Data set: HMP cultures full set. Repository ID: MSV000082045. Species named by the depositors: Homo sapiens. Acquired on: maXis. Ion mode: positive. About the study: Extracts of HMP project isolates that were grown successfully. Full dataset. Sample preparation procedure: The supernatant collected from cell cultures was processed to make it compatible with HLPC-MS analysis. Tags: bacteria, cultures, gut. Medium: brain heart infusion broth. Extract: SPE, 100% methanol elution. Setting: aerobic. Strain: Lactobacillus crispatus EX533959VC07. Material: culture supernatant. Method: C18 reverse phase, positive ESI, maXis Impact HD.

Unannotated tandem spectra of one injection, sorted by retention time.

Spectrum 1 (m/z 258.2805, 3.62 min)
over 33%	258.2808
8 to 33%	118.0166, 185.1342, 203.1722
up to 8%	87.0426, 121.0988, 135.0405, 211.1788, 212.0341, 247.1185

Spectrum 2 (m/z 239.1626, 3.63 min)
over 33%	99.0453, 110.0966, 123.0782, 136.0648, 149.0251, 151.1644, 167.0435, 182.0987, 199.2066, 236.2444

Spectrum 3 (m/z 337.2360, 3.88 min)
over 33%	335.2186, 337.2340
8 to 33%	109.1007, 125.0210, 137.0608, 139.0394, 178.1039, 209.1041, 249.1818, 279.1940

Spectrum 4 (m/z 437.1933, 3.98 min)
over 33%	437.1925
8 to 33%	211.1535, 376.2310, 417.0160
up to 8%	141.0513, 156.9987, 183.1521, 211.0998, 323.0833, 435.2105

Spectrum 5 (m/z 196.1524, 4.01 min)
over 33%	91.0588, 155.1242, 167.0721, 169.1320, 173.1355
8 to 33%	83.0826, 107.0832, 121.0287, 123.1226, 154.0686

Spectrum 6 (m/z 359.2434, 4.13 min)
over 33%	359.2389
8 to 33%	83.0825, 125.0668, 149.1318, 163.1524, 189.1652, 198.0708, 280.0715, 324.2545, 341.2538

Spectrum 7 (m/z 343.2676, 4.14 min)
over 33%	77.0066, 325.2586, 326.2601, 343.2632
8 to 33%	95.0177, 109.1029, 273.1974, 323.2377, 327.2639, 341.2537

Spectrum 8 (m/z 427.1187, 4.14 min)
over 33%	121.0294, 427.1177
8 to 33%	113.0574, 115.0523, 140.0638, 277.0876, 305.0825, 333.0771, 409.1053, 425.2434

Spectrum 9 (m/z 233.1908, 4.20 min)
over 33%	233.1929
8 to 33%	161.0980, 217.1595
up to 8%	98.9219, 120.0838, 122.8412, 133.0598, 154.0817, 180.1006, 201.1332

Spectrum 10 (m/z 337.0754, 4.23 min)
over 33%	335.2168, 337.0771
8 to 33%	77.0066, 125.0162, 163.0842, 213.0458, 226.0485, 238.1185, 295.2079, 299.0659

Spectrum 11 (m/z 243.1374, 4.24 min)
over 33%	243.1365
8 to 33%	83.0865, 97.0980, 103.0695, 109.1004, 137.1329, 140.1069, 171.1134, 181.1593, 227.2026

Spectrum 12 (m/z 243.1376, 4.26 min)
over 33%	243.1370
8 to 33%	85.1006, 103.0773, 141.0717, 154.0766, 176.0963, 206.1674, 217.1328, 227.1984
up to 8%	120.0813

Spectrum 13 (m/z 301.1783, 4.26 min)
over 33%	301.1815
8 to 33%	111.1196, 126.0182, 141.1251, 149.1346, 214.1277, 284.2797, 297.1007, 299.1602, 299.2292

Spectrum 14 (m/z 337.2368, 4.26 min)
over 33%	137.0595, 335.2208, 337.2387
8 to 33%	84.0914, 149.0852, 221.1104, 223.1331, 237.1486, 249.1784, 274.1665

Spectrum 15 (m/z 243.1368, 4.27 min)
over 33%	243.1359
8 to 33%	86.1093, 109.0985, 120.0854, 133.0661, 134.0759, 154.0781, 165.1644, 179.0371, 181.0982

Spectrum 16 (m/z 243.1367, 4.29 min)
over 33%	243.1358
8 to 33%	84.0795, 85.0481, 97.9912, 147.1185, 148.9920, 170.0973, 224.1718, 227.1939
up to 8%	147.0965

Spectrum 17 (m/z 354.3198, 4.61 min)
over 33%	313.2905, 331.3052
8 to 33%	77.0034, 85.0474, 99.0622, 113.0761, 129.0730, 295.2834, 332.3041, 354.3175

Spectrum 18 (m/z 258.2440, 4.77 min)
over 33%	258.2403
8 to 33%	149.0482, 230.2527, 240.2376, 241.2227
up to 8%	151.1111, 155.0995, 181.1911, 195.1366, 212.2296

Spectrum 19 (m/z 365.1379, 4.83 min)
over 33%	365.1378
up to 8%	121.1023, 132.9993, 141.0531, 196.9815, 200.9720, 223.1311, 243.1027, 262.1611, 363.1996

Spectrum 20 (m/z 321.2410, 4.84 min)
over 33%	321.2425
8 to 33%	319.2209
up to 8%	93.0730, 97.0992, 111.1196, 170.1109, 194.1262, 207.0916, 235.1824, 292.2000

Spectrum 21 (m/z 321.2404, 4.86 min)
over 33%	321.2407
8 to 33%	81.0704, 125.1300, 171.0935, 207.1384, 241.1906, 249.1876, 305.2215, 309.2465, 319.2272

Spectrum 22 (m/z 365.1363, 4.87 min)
over 33%	365.1358
up to 8%	85.1032, 151.1442, 154.9809, 217.1093, 251.2051, 283.0844, 314.1496, 363.2249, 363.2876

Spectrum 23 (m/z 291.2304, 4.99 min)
over 33%	291.2309
8 to 33%	121.0115
up to 8%	121.1046, 149.0258, 153.0066, 206.1076, 221.1048, 249.2063, 264.2127, 278.2227

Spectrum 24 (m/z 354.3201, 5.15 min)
over 33%	99.0628, 313.2923, 331.3034
8 to 33%	75.0241, 95.0168, 113.0757, 117.0747, 147.0852, 295.2840, 332.3074

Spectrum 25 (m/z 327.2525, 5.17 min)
over 33%	327.2533
8 to 33%	77.0056, 95.0150, 116.0710, 135.0273, 139.1537, 278.1194
up to 8%	137.0106, 147.0864, 195.1057

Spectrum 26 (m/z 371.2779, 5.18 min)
over 33%	371.2775
8 to 33%	324.3266, 325.3271
up to 8%	85.0987, 95.0842, 217.0898, 341.2783, 369.2605, 369.3415, 369.3916

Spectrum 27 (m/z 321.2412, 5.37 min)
over 33%	319.2237, 321.2380
8 to 33%	93.0309, 119.0186, 167.0549, 171.1143, 221.1514, 265.2535, 319.1883, 319.3134

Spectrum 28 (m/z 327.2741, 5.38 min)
over 33%	77.0050, 205.1106, 327.2748
8 to 33%	81.0714, 95.0884, 96.0147, 185.0273, 285.1835, 309.2583, 325.2121

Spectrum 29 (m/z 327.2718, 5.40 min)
over 33%	77.0058, 327.2717
8 to 33%	95.0164, 105.0755, 109.1035, 123.0904, 197.0865, 258.1690, 311.2735, 325.2357

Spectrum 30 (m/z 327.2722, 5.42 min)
over 33%	77.0049, 327.2684
8 to 33%	95.0153, 111.1122, 147.0885, 163.1107, 167.0725, 289.1996, 307.2146, 325.2442

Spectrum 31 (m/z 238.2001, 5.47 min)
over 33%	115.0939, 133.1056, 215.1837
8 to 33%	151.1173, 197.1719, 216.1853, 238.2012
up to 8%	116.0987, 117.0952, 128.0967

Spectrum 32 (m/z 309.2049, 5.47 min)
over 33%	309.2047
8 to 33%	121.0130
up to 8%	123.1147, 137.0057, 171.0144, 221.1554, 223.1177, 266.1559, 289.2499, 307.2215

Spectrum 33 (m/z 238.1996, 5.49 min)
over 33%	115.0948, 133.1044, 215.1838
8 to 33%	99.0611, 134.1052, 197.1745, 238.1995
up to 8%	151.1154, 198.1759, 216.1868

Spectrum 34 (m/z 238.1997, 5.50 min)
over 33%	115.0936, 133.1046, 215.1805
8 to 33%	81.0720, 116.0952, 151.1174, 197.1707, 238.1984
up to 8%	99.0628, 123.1170

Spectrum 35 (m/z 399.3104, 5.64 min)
over 33%	399.3089
8 to 33%	254.9955, 259.1598
up to 8%	97.1028, 165.1102, 201.1477, 267.1585, 267.2742, 273.0539, 289.1118

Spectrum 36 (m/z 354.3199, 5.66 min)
over 33%	113.0786, 313.2933, 331.3049
8 to 33%	75.0255, 77.0048, 99.0613, 131.0883, 147.0846, 295.2818, 332.3047

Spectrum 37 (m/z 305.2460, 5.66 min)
over 33%	305.2469
8 to 33%	75.0317, 91.0555, 137.0126, 146.0734, 152.9971, 205.1125, 223.1206, 263.1401, 289.2017

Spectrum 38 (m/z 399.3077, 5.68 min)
over 33%	399.3106
up to 8%	109.1209, 149.1315, 161.1367, 205.0024, 224.1434, 239.1304, 241.1280, 346.2397, 367.2733

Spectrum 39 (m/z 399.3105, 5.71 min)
over 33%	399.3094
up to 8%	81.0718, 95.0848, 287.1208, 315.1598, 339.2308, 354.9034, 359.2582, 367.2758, 397.1855

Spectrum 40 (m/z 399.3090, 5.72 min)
over 33%	399.3067
up to 8%	98.9858, 131.0830, 133.0706, 134.9943, 155.0772, 234.1482, 287.1056, 287.1301, 397.2678

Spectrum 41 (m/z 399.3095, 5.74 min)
over 33%	399.3090
8 to 33%	83.0873, 154.0804, 191.1797, 377.2728
up to 8%	136.1248, 151.1319, 193.1988, 307.2598, 318.1401

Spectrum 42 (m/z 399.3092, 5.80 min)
over 33%	399.3131
up to 8%	98.9750, 158.9306, 188.0940, 287.1270, 315.1560, 338.3984, 358.2719, 397.2954, 397.3122

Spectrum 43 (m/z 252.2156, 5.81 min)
over 33%	129.1081
8 to 33%	130.1131, 147.1145, 149.0912, 159.1233, 163.1198, 189.1295, 211.1190, 229.1975
up to 8%	211.1417

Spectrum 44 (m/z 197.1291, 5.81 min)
over 33%	197.1313
8 to 33%	99.0804, 111.1191, 156.0429, 169.1316, 170.1385, 195.1073
up to 8%	83.0864, 89.0559, 113.9371

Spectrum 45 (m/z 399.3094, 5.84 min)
over 33%	399.3076
up to 8%	121.1032, 225.2289, 228.7418, 236.9352, 301.0880, 311.1931, 369.2743, 377.3336, 379.3040

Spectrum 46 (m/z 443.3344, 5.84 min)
over 33%	443.3331
up to 8%	134.9934, 149.1276, 191.1031, 215.9966, 286.9870, 355.1474, 370.1775, 378.2613, 408.3501

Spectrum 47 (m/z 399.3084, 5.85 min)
over 33%	399.3094
up to 8%	111.1152, 115.9604, 177.1558, 200.1271, 224.1490, 299.1807, 350.0863, 357.7707, 379.3428

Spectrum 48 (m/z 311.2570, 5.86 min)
over 33%	311.2559
8 to 33%	105.0715, 169.1604, 237.2178, 309.1998
up to 8%	75.0262, 197.1176, 203.9725, 223.0880, 268.3018

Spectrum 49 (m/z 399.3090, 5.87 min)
over 33%	399.3090
up to 8%	85.0651, 136.9605, 169.1299, 235.1548, 344.1778, 357.7598, 367.1706, 397.2413, 397.2683

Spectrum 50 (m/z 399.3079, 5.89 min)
over 33%	399.3064
up to 8%	121.0949, 158.9932, 204.1931, 205.1259, 242.1243, 283.1776, 310.3485, 322.2350, 323.2672

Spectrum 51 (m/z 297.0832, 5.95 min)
over 33%	248.9897, 267.0020, 281.0533, 283.0291
8 to 33%	207.0325, 209.0082, 223.0334, 225.0437, 282.0605, 283.0667

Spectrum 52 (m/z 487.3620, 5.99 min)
over 33%	487.3608
8 to 33%	485.1073
up to 8%	137.0614, 185.1310, 207.1350, 229.1985, 326.2583, 354.2667, 360.2787, 402.2509

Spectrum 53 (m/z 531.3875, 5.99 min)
over 33%	531.3892
up to 8%	108.0845, 115.0797, 117.0900, 160.9782, 161.1373, 243.1116, 350.2704, 359.7880, 464.2882

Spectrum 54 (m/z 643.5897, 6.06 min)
over 33%	121.0132, 643.5912
8 to 33%	119.0014, 123.0079, 137.0085, 153.0020, 171.0188, 391.3067, 392.3112, 625.5865

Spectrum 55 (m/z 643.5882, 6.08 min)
over 33%	121.0145, 137.0084, 391.3067, 643.5882
8 to 33%	118.9954, 138.0071, 153.0038, 155.0016, 171.0136, 392.3181

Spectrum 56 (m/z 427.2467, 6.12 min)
over 33%	427.2441
8 to 33%	224.1624, 301.1404, 425.2662
up to 8%	121.0301, 136.9426, 140.9751, 221.1549, 259.0161, 275.0655

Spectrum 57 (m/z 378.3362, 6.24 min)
over 33%	378.3386
8 to 33%	138.1396, 246.2338
up to 8%	179.1110, 188.0166, 199.0047, 307.1078, 316.2492, 333.2809, 376.1814

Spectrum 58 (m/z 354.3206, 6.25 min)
over 33%	295.2822, 313.2941, 331.3048
8 to 33%	77.0048, 99.0630, 113.0786, 117.0735, 131.0900, 332.3073, 354.3236

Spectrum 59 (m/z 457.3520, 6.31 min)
over 33%	457.3524
up to 8%	100.0492, 107.0843, 121.0146, 151.0512, 172.9952, 245.2166, 313.2366, 387.2576, 455.3417

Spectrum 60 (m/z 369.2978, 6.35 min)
over 33%	369.2977
8 to 33%	350.2794, 367.2698
up to 8%	183.0802, 232.1873, 263.2406, 286.0099, 307.1406, 350.7740, 367.3557
